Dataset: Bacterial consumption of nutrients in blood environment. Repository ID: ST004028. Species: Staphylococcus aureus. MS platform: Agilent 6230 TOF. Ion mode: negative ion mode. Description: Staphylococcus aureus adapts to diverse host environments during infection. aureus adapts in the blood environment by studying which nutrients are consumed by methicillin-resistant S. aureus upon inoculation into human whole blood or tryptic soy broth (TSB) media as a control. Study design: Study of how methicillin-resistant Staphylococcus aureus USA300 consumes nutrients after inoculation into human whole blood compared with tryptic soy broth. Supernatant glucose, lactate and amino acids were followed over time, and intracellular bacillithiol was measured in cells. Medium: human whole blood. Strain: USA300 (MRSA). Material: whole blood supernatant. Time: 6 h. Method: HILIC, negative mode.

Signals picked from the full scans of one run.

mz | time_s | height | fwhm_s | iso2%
289.938 | 1292 | 8.6e3 | 21 | -
90.129 | 1293 | 1.5e4 | 12 | -
211.959 | 1293 | 1.0e4 | 26 | -
490.874 | 1294 | 7.0e3 | 11 | -
258.923 | 1294 | 6.7e3 | 6 | -
209.957 | 1295 | 1.8e4 | 16 | -
160.974 | 1295 | 1.1e4 | 176 | -
436.876 | 1295 | 8.1e3 | 77 | -
544.835 | 1295 | 6.8e3 | 56 | -
582.845 | 1295 | 6.2e3 | 9 | -
566.859 | 1296 | 9.0e3 | 33 | -
294.947 | 1296 | 6.9e3 | 9 | -
312.908 | 1298 | 8.0e3 | 6 | -
231.954 | 1298 | 6.3e3 | 58 | -
470.867 | 1298 | 6.1e3 | 17 | -
284.949 | 1299 | 6.8e3 | 18 | -
360.885 | 1300 | 6.6e3 | 11 | -
354.923 | 1301 | 9.8e3 | 14 | -
522.832 | 1301 | 8.2e3 | 49 | -
155.006 | 1302 | 3.2e4 | 66 | -
212.960 | 1302 | 1.2e4 | 23 | -
506.868 | 1302 | 9.0e3 | 38 | -
424.892 | 1302 | 6.3e3 | 10 | -
422.857 | 1302 | 6.1e3 | 20 | -
528.841 | 1302 | 6.1e3 | 30 | -
362.932 | 1304 | 8.7e3 | 42 | -
484.871 | 1304 | 7.6e3 | 78 | -
374.905 | 1305 | 7.5e3 | 23 | -
474.879 | 1305 | 6.6e3 | 18 | -
395.917 | 1305 | 6.2e3 | 29 | -
534.859 | 1305 | 6.1e3 | 6 | -
486.862 | 1305 | 6.1e3 | 6 | -
290.935 | 1306 | 1.1e4 | 103 | -
211.958 | 1307 | 1.0e4 | 11 | -
116.956 | 1307 | 6.4e3 | 28 | -
498.835 | 1307 | 6.1e3 | 9 | -
128.975 | 1308 | 1.4e4 | 88 | -
175.965 | 1308 | 8.3e3 | 60 | -
283.004 | 1308 | 6.6e3 | 8 | -
196.949 | 1309 | 1.1e4 | 34 | -
444.890 | 1309 | 8.5e3 | 45 | -
532.834 | 1309 | 7.8e3 | 82 | -
486.868 | 1310 | 8.5e3 | 21 | -
508.853 | 1312 | 6.2e3 | 126 | -
252.933 | 1312 | 6.0e3 | 18 | -
206.958 | 1313 | 8.1e3 | 82 | -
284.943 | 1313 | 7.1e3 | 10 | -
312.910 | 1313 | 6.6e3 | 5 | -
318.929 | 1314 | 6.6e3 | 30 | -
252.938 | 1314 | 6.2e3 | 11 | -
354.924 | 1315 | 9.2e3 | 19 | -
374.907 | 1315 | 7.7e3 | 10 | -
362.882 | 1319 | 1.6e4 | 113 | -
262.930 | 1319 | 1.0e4 | 143 | -
436.874 | 1319 | 7.2e3 | 29 | -
195.935 | 1319 | 6.1e3 | 7 | -
111.864 | 1320 | 1.3e4 | 14 | -
1021.630 | 1320 | 1.2e4 | 7 | -
294.894 | 1320 | 7.8e3 | 11 | -
322.923 | 1320 | 7.7e3 | 50 | -
498.840 | 1321 | 6.3e3 | 9 | -
528.845 | 1321 | 6.1e3 | 17 | -
474.873 | 1321 | 6.1e3 | 37 | -
289.941 | 1322 | 1.0e4 | 22 | -
522.836 | 1323 | 8.4e3 | 10 | -
338.904 | 1324 | 6.5e3 | 9 | -
566.857 | 1325 | 8.8e3 | 26 | -
506.863 | 1325 | 7.0e3 | 8 | -
534.853 | 1325 | 5.9e3 | 27 | -
209.957 | 1326 | 1.8e4 | 7 | -
252.931 | 1326 | 7.1e3 | 13 | -
476.855 | 1326 | 6.6e3 | 43 | -
524.829 | 1326 | 6.5e3 | 75 | -
468.861 | 1326 | 5.9e3 | 8 | -
452.858 | 1327 | 7.3e3 | 101 | -
195.941 | 1327 | 7.0e3 | 5 | -
462.845 | 1327 | 6.3e3 | 11 | -
544.831 | 1328 | 5.9e3 | 18 | -
1038.019 | 1329 | 6.3e3 | 8 | -
342.993 | 1330 | 7.5e3 | 46 | -
490.869 | 1330 | 7.2e3 | 23 | -
284.950 | 1330 | 6.1e3 | 8 | -
398.903 | 1333 | 7.3e3 | 43 | -
318.932 | 1333 | 6.4e3 | 24 | -
474.870 | 1333 | 6.0e3 | 17 | -
354.921 | 1334 | 8.4e3 | 11 | -
294.948 | 1334 | 7.4e3 | 31 | -
122.975 | 1334 | 6.1e3 | 57 | -
360.884 | 1335 | 7.2e3 | 13 | -
530.830 | 1335 | 6.7e3 | 68 | -
490.874 | 1336 | 8.3e3 | 59 | -
289.944 | 1337 | 9.5e3 | 11 | -
462.850 | 1337 | 6.8e3 | 27 | -
514.845 | 1337 | 6.1e3 | 33 | -
466.873 | 1338 | 7.8e3 | 62 | -
424.890 | 1338 | 6.4e3 | 71 | -
582.835 | 1338 | 6.3e3 | 8 | -
498.839 | 1338 | 6.0e3 | 18 | -
456.865 | 1338 | 6.0e3 | 7 | -
252.938 | 1339 | 6.2e3 | 9 | -
252.930 | 1340 | 6.8e3 | 9 | -
283.002 | 1342 | 6.9e3 | 37 | -
396.912 | 1342 | 6.2e3 | 17 | -
362.933 | 1344 | 9.4e3 | 31 | -
470.871 | 1344 | 6.7e3 | 19 | -
90.135 | 1345 | 1.5e4 | 6 | -
289.940 | 1345 | 9.0e3 | 18 | -
474.877 | 1345 | 6.4e3 | 15 | -
284.951 | 1346 | 7.2e3 | 10 | -
195.935 | 1346 | 6.2e3 | 16 | -
190.935 | 1347 | 6.2e3 | 38 | -
294.896 | 1348 | 7.5e3 | 18 | -
396.910 | 1348 | 6.4e3 | 28 | -
211.958 | 1349 | 1.0e4 | 41 | -
206.957 | 1349 | 7.6e3 | 32 | -
360.880 | 1349 | 6.5e3 | 10 | -
145.047 | 1349 | 6.2e3 | 62 | -
276.924 | 1350 | 7.2e3 | 43 | -
335.927 | 1350 | 6.5e3 | 33 | -
434.870 | 1350 | 6.2e3 | 91 | -
340.917 | 1350 | 6.2e3 | 5 | -
582.845 | 1351 | 7.3e3 | 32 | -
290.937 | 1352 | 1.1e4 | 16 | -
294.946 | 1352 | 7.0e3 | 8 | -
111.855 | 1353 | 1.2e4 | 11 | -
462.848 | 1353 | 7.6e3 | 18 | -
212.958 | 1354 | 1.4e4 | 64 | -
362.888 | 1355 | 1.4e4 | 8 | -
590.807 | 1355 | 6.2e3 | 93 | -
500.853 | 1356 | 7.1e3 | 79 | -
528.844 | 1356 | 6.2e3 | 18 | -
352.916 | 1357 | 8.4e3 | 57 | -
342.992 | 1358 | 7.8e3 | 54 | -
422.858 | 1358 | 6.4e3 | 71 | -
432.867 | 1359 | 6.2e3 | 9 | -
356.914 | 1360 | 9.0e3 | 41 | -
252.937 | 1360 | 7.3e3 | 23 | -
290.932 | 1361 | 9.9e3 | 7 | -
436.878 | 1361 | 7.8e3 | 38 | -
482.857 | 1361 | 6.4e3 | 10 | -
444.890 | 1362 | 8.3e3 | 19 | -
111.863 | 1363 | 1.2e4 | 14 | -
236.949 | 1363 | 7.3e3 | 29 | -
484.871 | 1365 | 7.4e3 | 41 | -
276.926 | 1365 | 7.4e3 | 10 | -
530.829 | 1366 | 7.0e3 | 17 | -
206.961 | 1366 | 7.0e3 | 7 | -
111.857 | 1367 | 1.2e4 | 13 | -
322.924 | 1367 | 8.4e3 | 70 | -
506.867 | 1367 | 8.4e3 | 49 | -
446.877 | 1367 | 7.1e3 | 80 | -
456.872 | 1367 | 6.8e3 | 51 | -
466.869 | 1368 | 7.0e3 | 6 | -
150.947 | 1368 | 6.3e3 | 128 | -
290.934 | 1369 | 1.1e4 | 11 | -
532.835 | 1369 | 6.5e3 | 12 | -
144.924 | 1369 | 6.0e3 | 33 | -
284.941 | 1370 | 7.4e3 | 15 | -
362.933 | 1371 | 8.2e3 | 6 | -
474.877 | 1372 | 7.1e3 | 19 | -
443.898 | 1372 | 6.7e3 | 47 | -
338.903 | 1372 | 6.6e3 | 30 | -
524.827 | 1372 | 5.9e3 | 22 | -
160.974 | 1373 | 9.0e3 | 29 | -
205.960 | 1373 | 8.6e3 | 165 | -
460.868 | 1373 | 7.5e3 | 51 | -
454.858 | 1373 | 6.9e3 | 152 | -
1038.006 | 1374 | 7.6e3 | 15 | -
128.977 | 1376 | 1.4e4 | 16 | -
462.851 | 1376 | 7.1e3 | 26 | -
206.959 | 1376 | 6.9e3 | 15 | -
190.931 | 1376 | 6.3e3 | 16 | -
460.866 | 1377 | 7.1e3 | 20 | -
283.004 | 1377 | 6.3e3 | 17 | -
470.869 | 1378 | 6.5e3 | 9 | -
582.838 | 1380 | 6.3e3 | 16 | -
484.869 | 1380 | 6.2e3 | 14 | -
211.960 | 1381 | 1.0e4 | 8 | -
500.856 | 1381 | 6.8e3 | 33 | -
514.842 | 1381 | 5.9e3 | 17 | -
111.866 | 1382 | 1.2e4 | 18 | -
356.913 | 1382 | 1.0e4 | 51 | -
289.939 | 1382 | 9.3e3 | 20 | -
446.879 | 1383 | 6.8e3 | 18 | -
258.921 | 1383 | 6.7e3 | 11 | -
221.958 | 1384 | 7.1e3 | 19 | -
276.926 | 1384 | 7.0e3 | 15 | -
362.888 | 1386 | 1.6e4 | 8 | -
290.934 | 1386 | 9.6e3 | 7 | -
281.005 | 1386 | 9.4e3 | 15 | -
352.917 | 1386 | 8.7e3 | 29 | -
175.963 | 1386 | 7.2e3 | 4 | -
216.021 | 1386 | 6.6e3 | 86 | -
90.131 | 1387 | 1.5e4 | 12 | -
354.925 | 1387 | 9.4e3 | 56 | -
452.858 | 1387 | 7.7e3 | 18 | -
283.000 | 1389 | 6.9e3 | 22 | -
274.948 | 1390 | 1.6e4 | 341 | -
532.831 | 1390 | 7.2e3 | 22 | -
206.959 | 1390 | 6.4e3 | 7 | -
468.863 | 1390 | 6.3e3 | 48 | -
486.869 | 1391 | 7.7e3 | 28 | -
1038.004 | 1392 | 1.0e4 | 30 | -
284.946 | 1392 | 7.0e3 | 11 | -
462.844 | 1392 | 6.7e3 | 14 | -
362.882 | 1393 | 1.6e4 | 59 | -
362.933 | 1393 | 8.6e3 | 24 | -
322.922 | 1395 | 7.8e3 | 23 | -
484.874 | 1395 | 7.7e3 | 39 | -
524.831 | 1396 | 6.0e3 | 36 | -
436.878 | 1397 | 7.2e3 | 36 | -
318.932 | 1397 | 6.8e3 | 41 | -
468.872 | 1397 | 6.2e3 | 7 | -
211.955 | 1398 | 9.4e3 | 19 | -
656.882 | 1398 | 8.6e3 | 9 | -
252.936 | 1398 | 6.9e3 | 21 | -
116.956 | 1398 | 6.1e3 | 18 | -
90.132 | 1400 | 1.5e4 | 9 | -
306.926 | 1400 | 8.8e3 | 14 | -
338.900 | 1400 | 6.8e3 | 46 | -
528.847 | 1400 | 6.0e3 | 11 | -
258.922 | 1401 | 7.8e3 | 8 | -
396.906 | 1401 | 6.4e3 | 38 | -
360.884 | 1401 | 6.2e3 | 17 | -
91.615 | 1402 | 8.7e3 | 5 | -
268.970 | 1402 | 6.3e3 | 7 | -
294.896 | 1403 | 7.5e3 | 7 | -
190.935 | 1405 | 5.9e3 | 9 | -
111.865 | 1406 | 1.3e4 | 8 | -
290.936 | 1406 | 1.1e4 | 25 | -
294.946 | 1406 | 7.2e3 | 15 | -
452.857 | 1406 | 6.5e3 | 9 | -
281.005 | 1407 | 9.1e3 | 10 | -
160.972 | 1407 | 9.0e3 | 21 | -
582.840 | 1407 | 6.6e3 | 22 | -
206.958 | 1408 | 6.1e3 | 19 | -
336.926 | 1408 | 6.0e3 | 8 | -
289.941 | 1409 | 1.0e4 | 69 | -
482.860 | 1409 | 6.7e3 | 36 | -
490.873 | 1411 | 7.6e3 | 48 | -
116.956 | 1412 | 6.5e3 | 11 | -
398.904 | 1413 | 8.8e3 | 79 | -
489.889 | 1413 | 6.3e3 | 15 | -
262.931 | 1414 | 1.1e4 | 35 | -
362.931 | 1414 | 8.6e3 | 14 | -
258.919 | 1414 | 7.3e3 | 8 | -
294.946 | 1415 | 8.1e3 | 5 | -
564.820 | 1415 | 6.0e3 | 17 | -
196.948 | 1416 | 1.1e4 | 70 | -
506.869 | 1416 | 8.7e3 | 44 | -
276.925 | 1417 | 7.7e3 | 24 | -
252.936 | 1417 | 6.7e3 | 8 | -
335.925 | 1417 | 6.6e3 | 14 | -
456.866 | 1417 | 6.4e3 | 11 | -
211.958 | 1420 | 1.1e4 | 13 | -
456.871 | 1420 | 7.1e3 | 18 | -
506.864 | 1422 | 7.9e3 | 10 | -
582.848 | 1422 | 6.5e3 | 13 | -
448.862 | 1422 | 6.1e3 | 51 | -
209.969 | 1423 | 1.7e4 | 7 | -
530.823 | 1424 | 6.9e3 | 9 | -
500.858 | 1424 | 6.4e3 | 11 | -
206.960 | 1424 | 6.3e3 | 14 | -
398.905 | 1425 | 7.2e3 | 13 | -
342.994 | 1425 | 7.1e3 | 27 | -
195.934 | 1425 | 6.1e3 | 14 | -
196.950 | 1427 | 1.0e4 | 12 | -
396.904 | 1427 | 7.2e3 | 11 | -
446.880 | 1432 | 6.6e3 | 8 | -
